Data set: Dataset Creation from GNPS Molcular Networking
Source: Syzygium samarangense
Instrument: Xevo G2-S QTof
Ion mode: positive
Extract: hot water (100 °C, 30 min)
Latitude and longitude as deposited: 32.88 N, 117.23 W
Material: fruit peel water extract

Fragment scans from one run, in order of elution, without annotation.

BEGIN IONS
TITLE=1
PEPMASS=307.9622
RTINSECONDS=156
56.966 13
61.990 15
68.997 28
71.000 30
74.981 28
80.002 17
83.987 100
92.990 88
96.996 25
101.996 36
106.983 13
111.008 35
122.979 16
124.993 32
126.970 19
139.046 12
140.990 21
166.963 13
END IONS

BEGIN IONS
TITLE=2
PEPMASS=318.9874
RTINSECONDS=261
68.997 8
109.025 7
111.012 5
115.058 6
121.031 4
125.022 6
137.027 11
153.019 100
154.023 6
165.022 10
171.045 7
179.033 6
189.058 6
203.039 8
217.054 27
219.030 7
245.044 28
273.042 10
END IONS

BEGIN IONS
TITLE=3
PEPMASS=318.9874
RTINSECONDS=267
68.997 5
109.029 4
111.010 3
115.056 4
125.022 4
137.022 10
147.045 3
153.017 100
154.021 3
165.020 6
171.043 4
179.033 3
189.053 5
203.033 5
217.048 25
219.030 3
245.044 19
273.038 5
END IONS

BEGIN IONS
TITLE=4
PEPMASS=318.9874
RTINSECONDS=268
68.997 5
109.029 4
111.010 3
115.053 3
125.027 3
137.022 10
153.017 100
154.021 3
161.062 3
165.017 7
171.045 3
179.033 5
189.053 6
203.033 5
217.048 27
219.030 3
245.044 21
273.042 7
END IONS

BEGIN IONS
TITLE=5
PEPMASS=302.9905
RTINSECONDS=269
68.995 12
81.032 5
109.029 11
115.056 5
121.028 8
127.053 15
131.051 4
137.022 44
153.017 100
155.048 24
165.017 11
173.058 11
183.041 10
187.038 6
201.056 24
229.050 54
230.051 4
257.045 10
END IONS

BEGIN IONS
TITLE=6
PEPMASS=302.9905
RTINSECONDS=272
68.997 7
81.032 4
109.029 11
115.056 4
121.028 7
127.053 10
137.022 46
145.067 4
153.017 100
155.048 20
163.041 4
165.017 11
173.058 11
183.041 11
187.044 5
201.053 25
229.047 56
257.045 12
END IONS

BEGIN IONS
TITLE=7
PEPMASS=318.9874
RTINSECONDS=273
69.000 12
109.033 9
111.005 18
115.058 11
125.025 10
137.020 20
147.045 9
153.019 100
154.021 8
165.020 10
171.048 9
189.055 13
195.029 8
203.030 14
217.045 31
219.030 8
245.044 36
273.045 10
END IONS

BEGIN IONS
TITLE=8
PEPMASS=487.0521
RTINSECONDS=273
71.048 13
95.087 12
145.997 10
149.031 12
151.006 9
185.043 72
219.036 13
221.027 11
242.103 12
260.996 10
296.826 10
324.026 100
325.032 41
346.702 18
372.058 11
372.879 10
393.902 10
413.040 11
END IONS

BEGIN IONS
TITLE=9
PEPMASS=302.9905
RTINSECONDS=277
68.997 7
81.032 5
109.029 10
115.056 5
121.028 9
123.044 4
127.053 17
131.048 5
137.022 38
153.017 100
155.048 26
165.017 9
173.058 9
183.041 9
187.038 6
201.056 22
229.050 47
257.045 8
END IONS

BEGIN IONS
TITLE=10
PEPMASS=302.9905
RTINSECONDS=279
68.997 8
81.032 5
109.027 11
115.053 5
121.028 8
127.053 15
137.022 43
145.064 5
153.017 100
155.048 27
165.017 10
173.058 12
183.041 11
187.038 6
201.053 22
229.050 52
230.051 4
257.045 10
END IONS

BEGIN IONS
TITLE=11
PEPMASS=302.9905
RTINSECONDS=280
68.995 8
81.032 4
109.027 12
115.053 5
121.028 8
127.053 16
137.022 42
145.064 4
153.017 100
155.048 26
165.017 12
173.058 12
183.044 12
187.038 6
201.053 26
229.050 58
230.051 4
257.045 12
END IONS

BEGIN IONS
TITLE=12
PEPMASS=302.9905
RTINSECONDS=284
68.997 6
81.032 5
109.029 10
121.026 7
127.053 11
131.051 6
137.024 35
145.064 5
153.019 100
155.051 18
163.041 5
165.017 11
173.058 11
183.044 8
187.038 6
201.056 24
229.047 54
257.045 10
END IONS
